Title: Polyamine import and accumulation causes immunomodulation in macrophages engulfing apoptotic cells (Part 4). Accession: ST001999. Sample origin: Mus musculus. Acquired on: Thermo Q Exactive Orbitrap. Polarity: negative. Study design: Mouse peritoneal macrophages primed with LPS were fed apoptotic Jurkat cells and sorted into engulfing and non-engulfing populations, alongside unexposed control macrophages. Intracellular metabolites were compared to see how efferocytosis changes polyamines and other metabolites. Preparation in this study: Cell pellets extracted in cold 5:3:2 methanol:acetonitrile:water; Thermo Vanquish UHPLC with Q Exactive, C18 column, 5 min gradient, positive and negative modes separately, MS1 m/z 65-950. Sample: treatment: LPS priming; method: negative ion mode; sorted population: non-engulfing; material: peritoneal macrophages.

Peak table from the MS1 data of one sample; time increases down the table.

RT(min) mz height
0.58 112.936 1.4e5
0.58 678.880 1.2e5
0.58 192.022 1.1e5
0.58 476.915 2.0e5
0.58 111.007 1.3e5
0.58 856.861 1.2e5
0.58 430.999 1.1e5
0.58 758.883 1.0e5
0.58 143.081 9.0e4
0.58 525.903 7.9e4
0.58 446.900 6.8e4
0.58 495.888 6.1e4
0.58 156.029 5.6e4
0.58 642.853 5.0e4
0.58 294.091 4.9e4
0.58 231.062 4.7e4
0.58 166.061 4.2e4
0.58 149.009 4.0e4
0.59 874.833 7.2e4
0.59 176.022 5.0e4
0.59 593.865 4.9e4
0.59 107.035 4.1e4
0.59 171.005 5.7e4
0.60 544.951 2.1e5
0.60 720.937 1.9e5
0.60 387.044 1.5e5
0.60 152.045 1.3e5
0.60 131.000 9.9e4
0.60 644.943 9.9e4
0.60 304.846 9.0e4
0.60 662.914 6.9e4
0.60 564.770 6.0e4
0.60 164.045 5.4e4
0.60 640.933 2.4e5
0.60 488.877 2.3e5
0.60 123.968 2.3e5
0.60 546.966 1.5e5
0.60 722.777 1.5e5
0.60 368.843 1.4e5
0.60 776.857 1.3e5
0.60 294.927 1.3e5
0.60 124.965 1.3e5
0.60 140.045 1.1e5
0.60 642.928 1.0e5
0.60 564.938 9.6e4
0.60 106.013 7.7e4
0.60 161.044 7.3e4
0.60 477.835 7.0e4
0.60 306.844 6.8e4
0.60 487.905 6.8e4
0.60 313.044 6.5e4
0.60 742.919 6.3e4
0.60 138.969 6.2e4
0.60 544.876 6.2e4
0.60 118.997 5.7e4
0.60 842.735 5.7e4
0.60 254.913 5.6e4
0.60 778.852 5.5e4
0.60 820.753 5.1e4
0.60 91.989 4.9e4
0.60 876.830 4.5e4
0.60 120.019 4.4e4
0.60 738.910 4.3e4
0.60 662.747 4.2e4
0.61 510.859 2.2e5
0.61 161.011 9.4e4
0.61 127.013 8.5e4
0.61 188.858 7.5e4
0.61 149.011 7.1e4
0.61 112.003 6.2e4
0.61 142.025 5.8e4
0.61 159.964 5.5e4
0.61 118.013 5.1e4
0.61 188.022 4.7e4
0.61 165.039 2.1e5
0.61 178.939 1.7e5
0.61 140.010 1.7e5
0.61 136.946 1.6e5
0.61 137.890 1.3e5
0.61 450.829 1.3e5
0.61 170.892 8.9e4
0.61 389.929 8.7e4
0.61 328.483 8.0e4
0.61 229.011 7.7e4
0.61 537.813 7.2e4
0.61 79.965 5.8e4
0.62 370.980 1.7e5
0.62 74.939 1.7e5
0.62 386.988 1.7e5
0.62 106.921 1.4e5
0.62 91.965 9.0e4
0.62 105.018 8.2e4
0.63 252.857 2.2e5
0.63 166.834 2.0e5
0.63 165.836 2.0e5
0.63 163.839 2.0e5
0.64 392.752 1.8e5
0.64 168.856 1.7e5
0.64 166.859 1.7e5
0.65 236.931 2.0e5
